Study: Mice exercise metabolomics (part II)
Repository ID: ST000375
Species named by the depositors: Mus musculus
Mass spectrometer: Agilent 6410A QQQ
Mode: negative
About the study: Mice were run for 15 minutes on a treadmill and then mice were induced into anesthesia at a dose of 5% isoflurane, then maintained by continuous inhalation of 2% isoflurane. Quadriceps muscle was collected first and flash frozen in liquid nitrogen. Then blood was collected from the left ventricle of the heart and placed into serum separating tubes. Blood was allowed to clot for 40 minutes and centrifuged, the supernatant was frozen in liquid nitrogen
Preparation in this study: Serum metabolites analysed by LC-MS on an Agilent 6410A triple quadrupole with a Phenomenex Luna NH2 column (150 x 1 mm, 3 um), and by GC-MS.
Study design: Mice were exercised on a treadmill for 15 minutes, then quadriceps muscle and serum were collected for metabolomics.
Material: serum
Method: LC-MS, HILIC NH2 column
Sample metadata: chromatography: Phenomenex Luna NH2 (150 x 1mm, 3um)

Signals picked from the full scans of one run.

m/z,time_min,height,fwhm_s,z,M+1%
185.157,0.13,6.9e2,34,-,-
272.886,0.17,8.1e2,14,-,-
146.026,0.22,7.5e2,9,-,-
234.004,0.23,8.3e2,14,-,-
235.186,0.25,7.6e2,6,-,-
330.977,0.27,8.9e2,23,-,-
327.016,0.28,6.9e2,13,-,-
388.821,0.28,6.9e2,18,-,-
235.183,0.30,1.1e3,23,-,-
130.993,0.32,9.1e2,8,-,-
326.028,0.32,8.2e2,15,-,-
265.147,0.38,9.4e2,13,-,-
272.884,0.38,8.9e2,44,-,-
325.023,0.42,1.4e3,21,-,-
274.056,0.42,1.3e3,7,-,-
316.066,0.42,7.1e2,25,-,-
253.017,0.43,7.4e2,21,-,-
330.920,0.45,1.7e3,60,-,-
227.201,0.47,1.3e3,10,-,-
211.933,0.47,7.1e2,9,-,-
314.907,0.50,1.0e3,60,-,-
286.106,0.52,7.3e2,22,-,-
199.172,0.53,1.3e3,36,-,-
234.004,0.53,8.9e2,20,-,-
214.915,0.57,7.8e2,41,-,-
263.056,0.58,1.5e3,24,-,-
199.806,0.58,1.2e3,32,-,-
174.956,0.58,6.8e2,13,-,-
417.077,0.62,1.2e3,10,-,-
744.952,0.62,7.6e2,72,-,-
190.016,0.62,6.8e2,48,-,-
180.990,0.63,9.5e2,64,-,-
331.106,0.63,7.2e2,10,-,-
345.091,0.65,1.1e3,31,-,-
332.915,0.65,7.6e2,18,-,-
227.204,0.67,1.2e3,27,-,-
234.007,0.67,9.5e2,15,-,-
326.029,0.67,7.8e2,10,-,-
232.998,0.67,7.3e2,13,-,-
160.843,0.68,9.0e2,48,-,-
230.991,0.68,8.2e2,9,-,-
211.067,0.68,8.0e2,24,-,-
209.936,0.72,1.4e3,50,-,-
284.269,0.72,8.5e2,51,-,-
330.079,0.73,7.2e2,13,-,-
336.900,0.75,1.3e3,53,-,-
235.182,0.75,1.1e3,36,-,-
287.911,0.77,8.4e2,10,-,-
331.099,0.77,6.9e2,13,-,-
257.926,0.78,9.6e2,22,-,-
209.070,0.82,1.2e3,56,-,-
329.093,0.85,1.1e3,33,-,-
287.913,0.85,8.0e2,41,-,-
417.074,0.87,1.7e3,73,-,-
330.079,0.87,7.8e2,7,-,-
250.040,0.87,7.2e2,5,-,-
230.987,0.88,1.1e3,29,-,-
313.908,0.92,9.4e2,19,-,-
211.064,0.92,7.8e2,29,-,-
138.022,0.92,7.1e2,15,-,-
263.056,0.93,1.7e3,32,-,-
345.089,0.95,1.1e3,24,-,-
271.160,0.95,8.5e2,16,-,-
316.063,0.97,9.2e2,44,-,-
326.028,1.00,7.6e2,16,-,-
225.082,1.00,7.2e2,23,-,-
177.042,1.02,1.3e3,75,-,-
136.937,1.02,1.0e3,28,-,-
271.087,1.02,9.7e2,42,-,-
330.976,1.02,9.0e2,11,-,-
135.972,1.02,8.7e2,33,-,-
234.006,1.02,8.6e2,14,-,-
435.088,1.02,7.1e2,12,-,-
276.049,1.02,6.8e2,16,-,-
199.172,1.03,1.0e3,27,-,-
92.929,1.03,7.5e2,38,-,-
193.053,1.05,2.1e3,16,-,-
380.976,1.05,7.3e2,42,-,-
280.983,1.07,1.1e3,15,-,-
705.993,1.10,1.7e3,4,-,-
727.991,1.10,9.6e2,7,-,-
271.158,1.10,8.3e2,52,-,-
1033.987,1.10,7.3e2,64,-,-
594.959,1.12,7.0e2,7,-,-
356.994,1.13,8.3e2,27,-,-
199.806,1.15,1.2e3,31,-,-
330.972,1.17,7.7e2,9,-,-
256.237,1.18,1.5e3,45,-,-
271.087,1.18,8.5e2,18,-,-
364.891,1.18,7.9e2,13,-,-
327.022,1.18,6.8e2,8,-,-
235.185,1.20,1.1e3,22,-,-
208.073,1.22,2.2e3,61,-,-
280.987,1.22,8.1e2,11,-,-
332.916,1.22,8.0e2,19,-,-
544.966,1.22,7.0e2,51,-,-
248.044,1.23,1.9e3,24,-,-
230.989,1.23,1.0e3,11,-,-
334.150,1.23,9.0e2,16,-,-
329.098,1.23,7.5e2,7,-,-
276.052,1.23,7.3e2,6,-,-
162.839,1.25,9.2e2,32,-,-
272.885,1.25,8.4e2,23,-,-
274.053,1.27,1.5e3,50,-,-
130.994,1.27,1.2e3,53,-,-
880.021,1.27,7.1e2,24,-,-
339.033,1.28,1.2e3,8,-,-
329.091,1.28,9.0e2,11,-,-
271.089,1.28,7.8e2,11,-,-
195.034,1.28,6.8e2,18,-,-
259.923,1.30,7.1e2,42,-,-
257.925,1.30,7.0e2,17,-,-
227.202,1.32,1.3e3,26,-,-
271.162,1.32,8.1e2,6,-,-
234.004,1.32,7.0e2,18,-,-
968.005,1.33,8.7e2,23,-,-
330.090,1.33,7.6e2,15,-,-
174.955,1.33,7.4e2,7,-,-
806.985,1.33,7.0e2,5,-,-
330.977,1.35,8.6e2,30,-,-
435.088,1.35,7.9e2,22,-,-
288.913,1.38,2.0e3,11,-,-
312.915,1.38,1.9e3,5,-,-
233.929,1.38,1.3e3,12,-,-
345.096,1.38,1.0e3,9,-,-
417.080,1.40,1.5e3,8,-,-
227.209,1.40,1.2e3,4,-,-
280.991,1.40,9.5e2,11,-,-
115.084,1.42,1.8e3,4,-,-
314.915,1.42,8.3e2,4,-,-
494.972,1.42,7.4e2,24,-,-
225.090,1.45,8.7e2,6,-,-
341.039,1.47,8.1e2,13,-,-
211.066,1.48,7.8e2,6,-,-
806.988,1.48,7.2e2,35,-,-
330.921,1.50,1.4e3,13,-,-
233.926,1.50,1.1e3,16,-,-
258.923,1.52,2.2e3,15,-,-
154.949,1.52,2.1e3,15,-,-
312.910,1.52,1.7e3,15,-,-
227.204,1.52,1.1e3,22,-,-
327.030,1.52,6.8e2,14,-,-
444.978,1.53,7.3e2,8,-,-
332.917,1.53,7.2e2,22,-,-
162.842,1.55,8.4e2,10,-,-
180.992,1.57,1.1e3,14,-,-
241.218,1.57,9.2e2,12,-,-
627.559,1.60,1.7e3,8,1,43
585.341,1.60,1.4e3,8,1,32
209.935,1.60,1.1e3,15,-,-
623.574,1.60,8.6e2,6,-,-
262.064,1.60,7.5e2,9,-,-
621.320,1.62,2.2e3,10,1,54
115.080,1.62,1.7e3,22,-,-
585.345,1.62,1.4e3,8,1,33
284.270,1.65,1.7e3,9,-,-
366.338,1.65,1.1e3,6,-,-
235.183,1.65,1.1e3,15,-,-
265.149,1.67,8.3e2,12,-,-
594.962,1.67,7.7e2,21,-,-
272.885,1.67,7.7e2,14,-,-
308.296,1.67,7.2e2,6,-,-
177.043,1.68,1.1e3,10,-,-
365.246,1.68,1.1e3,4,-,-
234.006,1.70,8.2e2,22,-,-
463.193,1.72,9.9e2,7,-,-
193.056,1.73,2.0e3,16,-,-
263.060,1.73,1.8e3,16,-,-
318.148,1.73,7.4e2,9,-,-
809.447,1.73,7.3e2,6,-,-
334.152,1.75,1.0e3,8,-,-
373.129,1.75,9.0e2,7,-,-
500.256,1.75,8.4e2,9,-,-
679.357,1.75,7.0e2,7,-,-
330.084,1.77,2.2e3,11,-,-
390.136,1.77,1.6e3,12,-,-
515.283,1.77,1.3e3,19,-,-
502.253,1.77,1.0e3,11,-,-
663.355,1.77,1.0e3,13,-,-
527.276,1.77,9.3e2,15,-,-
531.281,1.77,8.9e2,6,-,-
360.146,1.77,8.5e2,10,-,-
543.278,1.77,8.3e2,11,-,-
318.064,1.77,7.6e2,6,-,-
677.357,1.77,7.6e2,11,-,-
333.113,1.78,1.6e3,7,-,-
472.250,1.78,1.3e3,18,-,-
431.177,1.78,1.2e3,12,-,-
209.940,1.78,1.2e3,9,-,-
635.358,1.78,1.1e3,21,-,-
332.103,1.78,1.1e3,7,-,-
432.262,1.78,7.9e2,9,-,-
432.167,1.78,7.3e2,5,-,-
291.107,1.78,7.0e2,10,-,-
423.100,1.80,2.2e3,10,1,46
193.059,1.80,2.1e3,9,-,-
389.133,1.80,1.9e3,6,-,-
199.810,1.80,1.8e3,8,-,-
326.030,1.80,1.4e3,8,-,-
661.374,1.80,1.3e3,12,-,-
